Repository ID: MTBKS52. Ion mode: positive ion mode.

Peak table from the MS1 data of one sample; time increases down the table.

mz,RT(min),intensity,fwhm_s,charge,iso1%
114.979,18.78,8.1e0,4,-,-
129.033,18.78,2.0e0,5,-,-
417.749,18.79,3.0e0,5,-,-
102.021,18.79,2.0e0,2,-,-
135.953,18.80,3.0e1,4,-,-
182.983,18.80,1.3e1,4,-,-
139.970,18.81,2.5e1,6,-,-
414.758,18.82,6.1e0,5,-,-
234.950,18.83,5.3e0,4,-,-
133.951,18.83,5.1e0,8,-,-
234.855,18.83,2.0e0,4,-,-
184.993,18.85,6.9e0,5,-,-
143.969,18.86,2.8e1,4,-,-
140.973,18.87,4.1e0,3,-,-
409.754,18.87,2.0e0,4,-,-
157.031,18.87,3.0e0,5,-,-
145.935,18.88,3.7e1,5,-,-
116.940,18.88,1.0e1,3,-,-
186.967,18.89,2.6e1,7,-,-
126.981,18.89,3.0e0,3,-,-
482.752,18.89,2.0e0,6,-,-
112.966,18.90,1.1e1,7,-,-
145.939,18.91,4.9e1,3,-,-
154.976,18.92,9.1e0,3,-,-
304.881,18.92,5.1e0,5,-,-
412.785,18.93,7.1e0,3,-,-
164.946,18.93,2.0e0,4,-,-
143.966,18.95,2.8e1,2,-,-
106.991,18.95,3.0e0,4,-,-
179.070,18.96,3.0e0,4,-,-
246.875,18.97,1.4e1,2,-,-
163.948,18.98,1.8e1,10,-,-
114.961,18.98,9.1e0,5,-,-
691.607,18.98,2.0e0,3,-,-
117.935,18.98,3.4e1,4,-,-
114.069,18.98,6.1e0,6,-,-
126.947,18.98,5.1e0,5,-,-
114.080,18.99,7.1e0,3,-,-
118.946,19.00,5.6e1,29,-,-
129.959,19.00,3.0e0,3,-,-
130.971,19.02,3.8e1,7,-,-
258.885,19.02,1.9e1,3,-,-
252.883,19.03,3.0e0,6,-,-
128.955,19.03,4.7e1,13,-,-
101.962,19.03,4.1e0,4,-,-
114.965,19.04,8.9e0,4,-,-
143.959,19.05,2.5e1,6,-,-
107.949,19.06,1.9e1,4,-,-
102.963,19.07,3.0e0,5,-,-
193.923,19.08,9.1e0,6,-,-
115.973,19.09,9.0e0,3,-,-
313.052,19.09,3.0e0,4,-,-
149.051,19.10,1.1e1,5,-,-
135.948,19.12,3.2e1,5,-,-
143.970,19.12,2.6e1,4,-,-
117.938,19.13,3.7e1,9,-,-
107.953,19.14,2.9e1,5,-,-
139.028,19.14,1.4e1,9,-,-
260.861,19.14,6.1e0,4,-,-
149.041,19.14,1.0e1,4,-,-
158.967,19.16,6.3e1,17,-,-
145.941,19.17,4.8e1,7,-,-
258.893,19.17,1.3e1,4,-,-
163.942,19.19,2.0e1,9,-,-
193.916,19.20,1.1e1,5,-,-
106.985,19.20,3.0e0,3,-,-
136.950,19.20,5.3e0,4,-,-
100.930,19.21,1.0e1,7,-,-
408.794,19.21,8.3e0,6,-,-
100.936,19.22,1.2e1,5,-,-
146.942,19.25,2.0e1,3,-,-
115.966,19.25,6.1e0,4,-,-
118.943,19.26,4.3e1,14,-,-
114.970,19.26,6.1e0,8,-,-
149.954,19.27,1.4e1,6,-,-
115.937,19.27,4.2e0,4,-,-
211.938,19.27,3.0e0,5,-,-
126.930,19.29,6.1e0,3,-,-
105.956,19.30,7.9e0,6,-,-
114.088,19.31,6.1e0,4,-,-
171.145,19.31,5.1e0,6,-,-
135.948,19.32,3.7e1,7,-,-
156.958,19.32,8.1e0,3,-,-
154.950,19.32,3.0e0,3,-,-
118.948,19.33,4.6e1,6,-,-
113.969,19.34,4.9e1,3,-,-
115.977,19.34,7.1e0,4,-,-
147.947,19.35,5.1e0,4,-,-
184.982,19.36,7.1e0,4,-,-
136.967,19.36,3.5e0,5,-,-
183.947,19.36,2.0e0,3,-,-
107.954,19.36,2.7e1,8,-,-
182.962,19.36,7.1e0,4,-,-
101.967,19.37,4.1e0,3,-,-
101.045,19.38,4.1e0,5,-,-
102.130,19.40,2.0e0,5,-,-
157.043,19.41,4.1e0,4,-,-
101.943,19.41,3.0e0,6,-,-
126.972,19.42,7.1e0,4,-,-
149.959,19.42,6.5e0,3,-,-
159.962,19.42,9.1e0,5,-,-
130.970,19.45,3.3e1,7,-,-
143.969,19.45,2.1e1,3,-,-
